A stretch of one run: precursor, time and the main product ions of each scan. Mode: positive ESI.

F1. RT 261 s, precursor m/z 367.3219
DOMINANT (> 70 %):
367.3212
MAJOR (30–70 %):
88.1124
MINOR (10–30 %):
89.1161
TRACE (≤ 10 %):
349.3307	322.3098	297.3336	325.3268	280.0988	339.3465	110.0585

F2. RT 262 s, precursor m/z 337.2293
DOMINANT (> 70 %):
59.0626
TRACE (≤ 10 %):
279.1022	320.2766	216.9403

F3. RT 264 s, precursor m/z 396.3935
DOMINANT (> 70 %):
396.3935
MAJOR (30–70 %):
338.3422
MINOR (10–30 %):
59.0629
TRACE (≤ 10 %):
379.3419	326.3402	378.3824	284.3274	379.3538	336.3244	378.4064	254.2933	354.3476	336.3658	118.1249

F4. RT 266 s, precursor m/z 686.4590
DOMINANT (> 70 %):
391.2844
MAJOR (30–70 %):
279.1590
MINOR (10–30 %):
149.0232	686.4604
TRACE (≤ 10 %):
296.3301	205.0846	167.0332	261.1491	408.3040	284.3314	113.1324

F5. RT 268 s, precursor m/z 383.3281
DOMINANT (> 70 %):
383.3321
MAJOR (30–70 %):
301.1410
TRACE (≤ 10 %):
348.3237	366.3381	338.3417	213.1634	81.0725	365.3677	365.4048	110.0592	109.0970	142.0828	324.3347	184.1784

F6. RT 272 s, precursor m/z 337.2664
DOMINANT (> 70 %):
59.0623
TRACE (≤ 10 %):
321.3162	337.2714	303.3081	279.0881	321.3048	67.0552	236.1402	149.1370	254.1693	253.1285

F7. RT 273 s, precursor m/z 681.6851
DOMINANT (> 70 %):
344.3485
MAJOR (30–70 %):
681.6824
MINOR (10–30 %):
664.4548
TRACE (≤ 10 %):
608.3997	343.3504

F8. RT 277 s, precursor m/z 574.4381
DOMINANT (> 70 %):
574.4366
MAJOR (30–70 %):
102.1281
MINOR (10–30 %):
473.3178
TRACE (≤ 10 %):
417.2544	279.1577	361.1949	101.1076	572.6036	205.0847	149.0208	305.1293	60.0822

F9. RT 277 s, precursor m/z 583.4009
DOMINANT (> 70 %):
583.4003
MAJOR (30–70 %):
111.0920
MINOR (10–30 %):
271.3199
TRACE (≤ 10 %):
565.4770	270.3084	425.3243	271.3045	270.3220	361.1846

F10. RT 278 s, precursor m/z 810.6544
DOMINANT (> 70 %):
473.3186	810.6541
MINOR (10–30 %):
417.2543	361.1917	338.3784
TRACE (≤ 10 %):
338.3412

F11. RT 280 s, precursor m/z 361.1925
DOMINANT (> 70 %):
361.1916
MAJOR (30–70 %):
249.0685
MINOR (10–30 %):
305.1306
TRACE (≤ 10 %):
301.1449	155.0278	344.3232	175.1092	105.0720	344.1548	344.2446	57.0718	189.1586	105.0294

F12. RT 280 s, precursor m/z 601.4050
DOMINANT (> 70 %):
129.1012
MAJOR (30–70 %):
87.0556
MINOR (10–30 %):
413.2797
TRACE (≤ 10 %):
128.0797

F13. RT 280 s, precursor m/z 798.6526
DOMINANT (> 70 %):
391.2844	473.3169
MAJOR (30–70 %):
326.3401
MINOR (10–30 %):
417.2575	780.5484	326.3694	149.0232	361.1932	326.2856	184.0776
TRACE (≤ 10 %):
279.1592	326.3027	325.3681	780.5889

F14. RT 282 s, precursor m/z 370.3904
DOMINANT (> 70 %):
59.0628
MAJOR (30–70 %):
312.3271
MINOR (10–30 %):
353.3458	282.3157	352.3862
TRACE (≤ 10 %):
353.2007	100.0411	325.3198	335.3312	352.4092	352.3543	227.1193	296.3419

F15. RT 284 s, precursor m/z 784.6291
DOMINANT (> 70 %):
473.3201	784.6293
MINOR (10–30 %):
417.2540	361.1894	393.2983
TRACE (≤ 10 %):
394.2928	184.0765	414.2759	311.3465	296.3347	417.2748	312.3641	489.3126	599.5087

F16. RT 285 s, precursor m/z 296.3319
DOMINANT (> 70 %):
149.0228
MINOR (10–30 %):
296.3308	279.1583	205.0857
TRACE (≤ 10 %):
121.0282

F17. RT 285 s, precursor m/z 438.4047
DOMINANT (> 70 %):
397.2956
MAJOR (30–70 %):
378.1243	421.3518	380.3631
MINOR (10–30 %):
59.0644	421.3166	88.1138	351.3579	150.0256	397.1002	349.2936	239.1490	299.2257	378.1411

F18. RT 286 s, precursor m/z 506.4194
DOMINANT (> 70 %):
506.4247	489.3117
MAJOR (30–70 %):
377.1857	88.1116	433.2489
MINOR (10–30 %):
321.1281	265.0653
TRACE (≤ 10 %):
446.3631	504.8189	152.0744	242.1989

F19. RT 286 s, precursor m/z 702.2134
DOMINANT (> 70 %):
702.2148
MAJOR (30–70 %):
371.1016	355.0707	429.0868	445.1207
MINOR (10–30 %):
341.0178	667.1766	281.0515
TRACE (≤ 10 %):
223.0615	266.9988	297.0813	519.1374	315.0932	503.0978

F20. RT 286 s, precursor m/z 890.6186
DOMINANT (> 70 %):
890.6203	270.3163

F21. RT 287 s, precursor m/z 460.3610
DOMINANT (> 70 %):
383.3186
MINOR (10–30 %):
159.0638	372.3293	443.3988
TRACE (≤ 10 %):
404.2448	309.2039	292.1181	291.1308	301.1390	348.1904	425.3876	159.0822	443.3102	425.3231

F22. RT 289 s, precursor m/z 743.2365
DOMINANT (> 70 %):
743.2446
MAJOR (30–70 %):
270.3138
MINOR (10–30 %):
271.3167
TRACE (≤ 10 %):
59.0625	628.5574	725.5407	353.3570	352.3599	741.2427	352.3877	726.5391	683.0850	284.3246	413.2548

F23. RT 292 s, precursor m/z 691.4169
DOMINANT (> 70 %):
413.2663
MAJOR (30–70 %):
184.0719	691.4175
MINOR (10–30 %):
301.1396
TRACE (≤ 10 %):
673.5267

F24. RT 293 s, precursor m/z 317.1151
DOMINANT (> 70 %):
317.1146
MINOR (10–30 %):
256.9641
TRACE (≤ 10 %):
98.9767	258.2484	197.0791	179.0918	128.9598	197.1039	196.9107	59.0641	135.0971

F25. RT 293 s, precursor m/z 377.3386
DOMINANT (> 70 %):
377.3404
MINOR (10–30 %):
256.9656
TRACE (≤ 10 %):
261.0435	217.0530	360.3503	316.9149	149.0211	235.0445	317.0290	360.2110	329.3202	360.3784	342.2986	265.1932

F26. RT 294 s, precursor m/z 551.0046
DOMINANT (> 70 %):
551.0030
TRACE (≤ 10 %):
140.1419	459.3380	438.8760	494.9381	494.9598	549.2684	58.0681	494.9190	459.3637

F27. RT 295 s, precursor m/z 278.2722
DOMINANT (> 70 %):
149.0233
MINOR (10–30 %):
205.0858	158.0137	261.2445
TRACE (≤ 10 %):
98.9762	158.9930	243.1277	218.0685	218.0300	97.0653	121.0329	237.0806

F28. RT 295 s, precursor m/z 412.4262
DOMINANT (> 70 %):
412.4221
MINOR (10–30 %):
395.3877	354.3741
TRACE (≤ 10 %):
59.0618	284.2937	324.3231	296.3279	394.4058	338.3656	323.3008	394.3595	395.2092	394.4280	336.3604

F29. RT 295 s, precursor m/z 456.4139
DOMINANT (> 70 %):
439.4465	415.2755
MAJOR (30–70 %):
456.4110	421.4406	415.2608
MINOR (10–30 %):
403.4208	421.3690	414.2784	439.4131	59.0633	109.1010	341.2932	88.1136	438.4230

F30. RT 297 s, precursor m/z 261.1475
DOMINANT (> 70 %):
98.9771	158.9993
MAJOR (30–70 %):
140.0001	201.0622
MINOR (10–30 %):
246.1192	226.1268	159.0525	99.9797	59.0592	160.0422	99.9730	200.0578	159.9983	160.0330

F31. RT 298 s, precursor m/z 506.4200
DOMINANT (> 70 %):
489.3386
MINOR (10–30 %):
433.2804	377.2162	506.4213	376.2097	88.1135	432.2687
TRACE (≤ 10 %):
321.1544	489.4531	320.1374

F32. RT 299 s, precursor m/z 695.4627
DOMINANT (> 70 %):
695.4592
MAJOR (30–70 %):
580.5452
MINOR (10–30 %):
71.0631
TRACE (≤ 10 %):
678.5170	635.1919	184.0703	633.1588	608.4514	580.5809	407.2432	261.1288	209.2117

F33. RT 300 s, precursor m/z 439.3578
DOMINANT (> 70 %):
439.3565
MINOR (10–30 %):
352.3570
TRACE (≤ 10 %):
59.0637	398.3087	88.1111	352.3774	338.3526	422.4064	398.2893	397.2848	102.1254

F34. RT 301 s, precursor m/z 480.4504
DOMINANT (> 70 %):
445.3660
MAJOR (30–70 %):
439.3536	88.1132	463.3762
MINOR (10–30 %):
480.4468	427.3589	89.1164	167.9917	445.4021	139.0728
TRACE (≤ 10 %):
417.3680	307.2933	462.4430	463.4123

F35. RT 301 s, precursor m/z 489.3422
DOMINANT (> 70 %):
489.3369
MAJOR (30–70 %):
377.2138	433.2744
MINOR (10–30 %):
376.2060	432.2687
TRACE (≤ 10 %):
321.1497	375.2145	320.1490	264.0800	263.0793	328.2564	265.0816	321.1150	320.1612

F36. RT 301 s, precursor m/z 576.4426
DOMINANT (> 70 %):
576.4474
MINOR (10–30 %):
298.3463	88.1125	205.0926	280.1642
TRACE (≤ 10 %):
298.3046	149.0236	279.1606	89.1141	297.3277	150.0227	488.3433	488.4244	207.0892

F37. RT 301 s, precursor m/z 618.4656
DOMINANT (> 70 %):
618.4611
MAJOR (30–70 %):
132.1363
MINOR (10–30 %):
340.3743	340.3920	340.3229
TRACE (≤ 10 %):
340.4146	600.4351	560.4510	560.4710	270.3119	583.4739	583.5045	514.4610

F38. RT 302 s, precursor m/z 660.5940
DOMINANT (> 70 %):
382.4372	270.3143
MINOR (10–30 %):
660.5882
TRACE (≤ 10 %):
184.0734	382.3622	519.4405	381.2285

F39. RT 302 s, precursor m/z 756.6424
DOMINANT (> 70 %):
270.3140	756.6412
MAJOR (30–70 %):
366.4029
MINOR (10–30 %):
366.3490	738.4543
TRACE (≤ 10 %):
615.5023	184.0690	338.3793	293.2175	284.3349

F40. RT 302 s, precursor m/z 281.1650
DOMINANT (> 70 %):
151.0281	150.0262
MAJOR (30–70 %):
149.0230
MINOR (10–30 %):
281.1649	207.0909
TRACE (≤ 10 %):
206.0886	205.0826	122.0291	123.0339	121.0255	127.0841

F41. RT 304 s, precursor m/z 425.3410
DOMINANT (> 70 %):
425.3380
MINOR (10–30 %):
338.3383	407.4163
TRACE (≤ 10 %):
88.1118	337.3385	408.3503	407.3783	99.0414	283.3285	369.2373	327.3449	100.0525	239.1335	59.0653

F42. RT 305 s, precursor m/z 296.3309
DOMINANT (> 70 %):
149.0233
MAJOR (30–70 %):
296.3319
MINOR (10–30 %):
205.0865	279.1608
TRACE (≤ 10 %):
121.0279

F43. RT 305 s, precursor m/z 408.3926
DOMINANT (> 70 %):
149.0226
MAJOR (30–70 %):
391.2849
MINOR (10–30 %):
167.0342
TRACE (≤ 10 %):
279.1611	113.1332	391.3567	261.1487	71.0867	57.0727

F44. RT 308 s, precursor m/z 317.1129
DOMINANT (> 70 %):
317.1151
MINOR (10–30 %):
256.9649	163.1079
TRACE (≤ 10 %):
163.1230	196.9168	135.0851	102.0972	161.1230	88.1109	128.9495	107.0494	71.0845

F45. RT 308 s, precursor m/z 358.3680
DOMINANT (> 70 %):
340.3823
MINOR (10–30 %):
341.0931	272.2932	256.2982
TRACE (≤ 10 %):
254.2845	341.3593	338.3809	256.9627

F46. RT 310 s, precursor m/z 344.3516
DOMINANT (> 70 %):
344.3517	327.0786
MINOR (10–30 %):
282.3139	327.3453	327.0049
TRACE (≤ 10 %):
327.1980	215.0249	303.1439	98.9819	250.9993	284.3380	309.2435	327.1314	153.0662

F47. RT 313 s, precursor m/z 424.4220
DOMINANT (> 70 %):
424.4220
MAJOR (30–70 %):
366.3721	282.3154
MINOR (10–30 %):
382.3618	406.4042	407.3686	254.2873
TRACE (≤ 10 %):
407.3289	298.3252	389.3736	312.3242	298.3091	267.2763	407.3441

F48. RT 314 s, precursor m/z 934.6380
DOMINANT (> 70 %):
934.6400
MINOR (10–30 %):
749.4170	693.3611
TRACE (≤ 10 %):
527.3001	637.3005	731.4133	805.4888	471.2372	581.2375	675.3497	415.1761	563.2245	619.2894	861.5600

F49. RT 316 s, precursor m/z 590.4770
DOMINANT (> 70 %):
312.3249
MINOR (10–30 %):
312.3628
TRACE (≤ 10 %):
590.4777	573.3837

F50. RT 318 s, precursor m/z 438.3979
DOMINANT (> 70 %):
438.3963
MINOR (10–30 %):
421.3673
TRACE (≤ 10 %):
298.3136	378.1327	397.3018	378.3071	420.4298	380.3884	377.1292	282.3084	168.1371	169.1335	378.3185	393.2882

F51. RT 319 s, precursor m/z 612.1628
DOMINANT (> 70 %):
612.1643
MAJOR (30–70 %):
355.0681	281.0521	297.0806
MINOR (10–30 %):
223.0642	207.0316	595.1204	595.1460
TRACE (≤ 10 %):
266.9990	457.0007	373.0859	299.0623	371.1050	487.0504

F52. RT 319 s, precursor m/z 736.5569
DOMINANT (> 70 %):
678.5021
MINOR (10–30 %):
184.0737	719.5398	595.4949	339.2863
TRACE (≤ 10 %):
312.3620	397.2965	340.2906	397.3814	550.4766	549.5117	425.3868	551.5004	282.2777

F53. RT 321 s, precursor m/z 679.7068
DOMINANT (> 70 %):
340.3569
MINOR (10–30 %):
679.7068
TRACE (≤ 10 %):
184.0721

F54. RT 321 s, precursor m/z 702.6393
DOMINANT (> 70 %):
312.3624
MAJOR (30–70 %):
184.0727
TRACE (≤ 10 %):
185.0757

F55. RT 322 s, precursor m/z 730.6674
DOMINANT (> 70 %):
340.3941
MAJOR (30–70 %):
312.3617	730.6634
MINOR (10–30 %):
391.2830
TRACE (≤ 10 %):
149.0230	339.2877	184.0666	284.3395	392.2856	391.3152	589.5535	279.1674

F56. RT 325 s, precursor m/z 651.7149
DOMINANT (> 70 %):
312.3613
MINOR (10–30 %):
651.7158

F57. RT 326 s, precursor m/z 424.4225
DOMINANT (> 70 %):
59.0617	322.3113
MAJOR (30–70 %):
312.3630	366.3696	389.3736	407.3420	323.3457
MINOR (10–30 %):
282.3200	239.1466	407.3702	407.3921	282.3058	312.3359	407.2307

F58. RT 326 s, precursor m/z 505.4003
DOMINANT (> 70 %):
505.3980
MINOR (10–30 %):
59.0629
TRACE (≤ 10 %):
312.3521	447.4122	59.0870	88.1163	140.1473

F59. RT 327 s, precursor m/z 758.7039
DOMINANT (> 70 %):
312.3626
MAJOR (30–70 %):
758.6990
TRACE (≤ 10 %):
368.3530

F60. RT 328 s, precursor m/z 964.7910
DOMINANT (> 70 %):
964.7891
MAJOR (30–70 %):
312.3598
TRACE (≤ 10 %):
518.4738

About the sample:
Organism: Mus musculus
Strain: C57BL/6
Treatment: high-fat diet
Material: dorsal root ganglia
Time: 24 weeks of age
Data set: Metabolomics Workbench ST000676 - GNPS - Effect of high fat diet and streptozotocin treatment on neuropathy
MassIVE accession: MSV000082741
